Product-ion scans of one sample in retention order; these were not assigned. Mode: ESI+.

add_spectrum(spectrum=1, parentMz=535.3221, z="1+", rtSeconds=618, msms=[(534.2803,10.1),(535.3214,100.0)])

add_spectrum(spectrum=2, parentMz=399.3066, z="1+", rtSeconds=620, msms=[(117.0536,0.6),(367.2615,0.8),(368.2202,0.6),(399.3107,100.0)])

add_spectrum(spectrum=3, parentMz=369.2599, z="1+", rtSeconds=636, msms=[(368.1139,0.5),(368.4236,11.3),(369.2593,100.0),(369.4250,4.5)])

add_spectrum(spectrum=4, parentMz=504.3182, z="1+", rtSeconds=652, msms=[(70.9116,30.1),(71.9696,26.3),(73.0284,47.0),(76.9077,27.1),(89.0595,100.0),(107.0861,46.7),(110.9635,35.5),(133.0854,91.9),(149.9848,30.0),(226.7796,29.8),(250.0819,30.0),(259.2839,27.7),(290.2081,28.5),(398.3600,31.0),(404.3427,32.8),(433.9808,30.3),(471.0411,30.4),(490.2551,30.0)])

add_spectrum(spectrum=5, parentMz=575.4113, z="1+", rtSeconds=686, msms=[(575.2733,3.7),(575.4100,100.0)])

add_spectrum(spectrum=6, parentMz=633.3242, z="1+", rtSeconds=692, msms=[(285.2395,0.9),(323.2541,0.7),(513.3715,3.4),(514.3722,0.8),(633.3220,100.0)])

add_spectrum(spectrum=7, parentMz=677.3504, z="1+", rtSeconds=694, msms=[(58.9716,0.7),(74.0878,0.7),(134.0154,0.8),(269.8058,0.7),(282.0036,0.8),(380.9877,0.8),(402.9614,0.8),(480.5300,0.7),(488.7443,0.9),(557.3973,2.5),(567.3067,1.2),(677.3480,100.0)])

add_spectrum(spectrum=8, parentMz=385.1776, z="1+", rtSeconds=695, msms=[(385.1768,100.0),(385.2901,10.7)])

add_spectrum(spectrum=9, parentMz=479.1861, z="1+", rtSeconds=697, msms=[(191.0355,33.0),(205.0508,13.9),(217.0513,13.3),(246.0899,48.3),(247.0975,22.1),(260.1054,99.1),(261.1129,40.0),(274.1209,84.4),(275.1288,32.0),(282.9915,15.0),(288.1367,23.0),(301.0021,22.0),(315.1601,19.1),(316.1676,41.7),(327.0532,18.7),(339.0542,22.9),(341.0691,15.8),(395.1161,21.6),(451.1630,73.9),(456.1680,46.0),(474.1785,100.0),(479.1853,20.3)])

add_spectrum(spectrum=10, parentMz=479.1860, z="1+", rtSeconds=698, msms=[(191.0357,15.1),(246.0899,41.7),(247.0978,16.0),(260.1056,66.0),(261.1132,29.9),(274.1211,49.7),(275.1285,19.7),(282.9921,10.5),(288.1369,11.6),(301.0020,11.7),(315.1609,14.4),(316.1676,29.4),(325.0379,9.9),(327.0540,15.2),(339.0537,14.8),(341.0699,10.8),(367.0853,10.2),(395.1161,15.9),(451.1630,78.2),(456.1682,43.9),(474.1793,100.0),(479.1805,20.2)])

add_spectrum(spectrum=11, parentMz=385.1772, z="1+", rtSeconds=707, msms=[(384.3139,0.5),(385.1762,100.0),(385.2898,11.3)])

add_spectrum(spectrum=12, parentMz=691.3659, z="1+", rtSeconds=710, msms=[(571.4158,3.4),(572.4142,0.8),(691.3630,100.0)])

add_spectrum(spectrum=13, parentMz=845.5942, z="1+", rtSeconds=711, msms=[(385.1791,1.0),(485.2494,2.3),(845.5906,100.0)])

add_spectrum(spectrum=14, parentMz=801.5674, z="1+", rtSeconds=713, msms=[(441.2227,1.5),(801.5646,100.0)])

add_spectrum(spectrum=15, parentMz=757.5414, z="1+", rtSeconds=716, msms=[(757.5388,100.0)])

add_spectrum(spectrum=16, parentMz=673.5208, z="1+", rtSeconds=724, msms=[(385.1785,1.0),(387.3324,1.6),(463.2747,1.0),(529.4306,0.8),(557.4216,2.5),(558.4288,0.8),(571.4409,10.2),(572.4407,2.3),(585.4547,0.8),(631.4943,2.0),(632.5018,0.7),(637.4103,1.0),(673.5150,100.0)])

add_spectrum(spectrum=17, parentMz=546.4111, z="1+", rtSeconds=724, msms=[(53.0509,1.1),(63.9066,1.1),(65.9383,1.5),(68.9088,1.3),(83.0713,1.3),(88.9215,1.2),(97.9603,1.3),(142.9377,16.3),(152.8444,1.2),(169.8599,1.4),(257.1208,1.2),(276.7993,1.3),(278.3411,1.2),(320.2175,17.1),(324.2186,1.5),(378.1110,1.3),(406.3297,1.3),(428.7648,1.4),(519.7961,1.5),(537.5417,1.2),(546.4080,100.0)])

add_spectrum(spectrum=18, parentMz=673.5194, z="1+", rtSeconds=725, msms=[(463.2766,2.2),(529.4280,1.6),(571.4405,22.8),(572.4434,4.2),(631.4956,2.4),(673.5126,100.0)])

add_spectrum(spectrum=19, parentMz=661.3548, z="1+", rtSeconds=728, msms=[(405.2209,1.2),(435.2799,28.5),(436.2812,3.6),(489.3547,2.5),(541.4017,3.7),(643.4568,1.4),(661.3459,100.0)])

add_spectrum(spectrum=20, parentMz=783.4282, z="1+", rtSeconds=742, msms=[(270.9844,10.7),(273.1785,8.0),(329.0258,5.6),(555.2173,100.0),(556.2206,23.6),(783.4245,47.0)])

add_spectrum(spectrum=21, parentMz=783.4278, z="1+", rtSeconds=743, msms=[(270.9842,11.0),(273.1784,9.1),(329.0256,4.7),(555.2173,100.0),(556.2206,23.8),(783.4241,47.7)])

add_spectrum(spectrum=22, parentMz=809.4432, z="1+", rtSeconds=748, msms=[(270.9843,15.6),(273.1786,8.8),(299.1941,6.6),(329.0256,6.7),(555.2164,100.0),(556.2145,5.7),(581.2329,54.3),(809.4395,87.7)])

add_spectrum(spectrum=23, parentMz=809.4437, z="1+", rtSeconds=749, msms=[(270.9843,18.4),(273.1781,6.2),(299.1934,9.5),(329.0252,9.5),(555.2168,100.0),(556.2208,12.0),(581.2327,55.7),(582.2388,5.8),(809.4388,78.0)])

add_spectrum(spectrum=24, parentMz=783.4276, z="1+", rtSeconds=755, msms=[(270.9839,11.2),(273.1782,10.3),(329.0253,5.7),(555.2168,100.0),(556.2200,25.8),(557.2174,6.2),(783.4236,48.2)])

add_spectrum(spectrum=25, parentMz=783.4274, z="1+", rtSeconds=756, msms=[(270.9840,11.2),(273.1781,9.5),(329.0253,4.7),(555.2169,100.0),(556.2202,24.0),(557.2191,4.6),(783.4238,47.5)])

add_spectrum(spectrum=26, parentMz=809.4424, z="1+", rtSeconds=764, msms=[(270.9842,12.8),(273.1773,7.0),(299.1940,8.3),(329.0262,9.6),(555.2165,100.0),(581.2318,60.3),(809.4386,81.7)])

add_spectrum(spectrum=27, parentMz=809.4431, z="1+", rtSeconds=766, msms=[(270.9839,16.9),(273.1795,5.3),(299.1927,9.2),(329.0291,10.2),(555.2170,100.0),(581.2321,62.4),(809.4371,90.2)])

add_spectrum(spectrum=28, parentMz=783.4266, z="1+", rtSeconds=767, msms=[(270.9837,10.6),(273.1780,9.1),(329.0252,4.7),(555.2162,100.0),(556.2199,19.0),(783.4226,45.1)])

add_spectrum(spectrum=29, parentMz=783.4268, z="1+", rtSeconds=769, msms=[(270.9843,10.3),(273.1777,8.3),(329.0263,4.5),(555.2168,100.0),(556.2201,16.8),(783.4233,49.7)])

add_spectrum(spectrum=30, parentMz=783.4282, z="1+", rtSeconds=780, msms=[(270.9842,10.4),(273.1789,7.0),(329.0257,5.1),(555.2172,100.0),(556.2199,4.4),(783.4238,51.5)])

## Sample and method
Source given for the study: environmental samples
MS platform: LTQ Orbitrap Elite
Study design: Coastal water and aerosol samples were collected near a sewage-polluted river mouth and at a reference site to test whether coastal water pollution transfers to air in sea spray aerosol. Non-targeted LC-MS/MS was used to find chemical links between polluted water and aerosol.
Material: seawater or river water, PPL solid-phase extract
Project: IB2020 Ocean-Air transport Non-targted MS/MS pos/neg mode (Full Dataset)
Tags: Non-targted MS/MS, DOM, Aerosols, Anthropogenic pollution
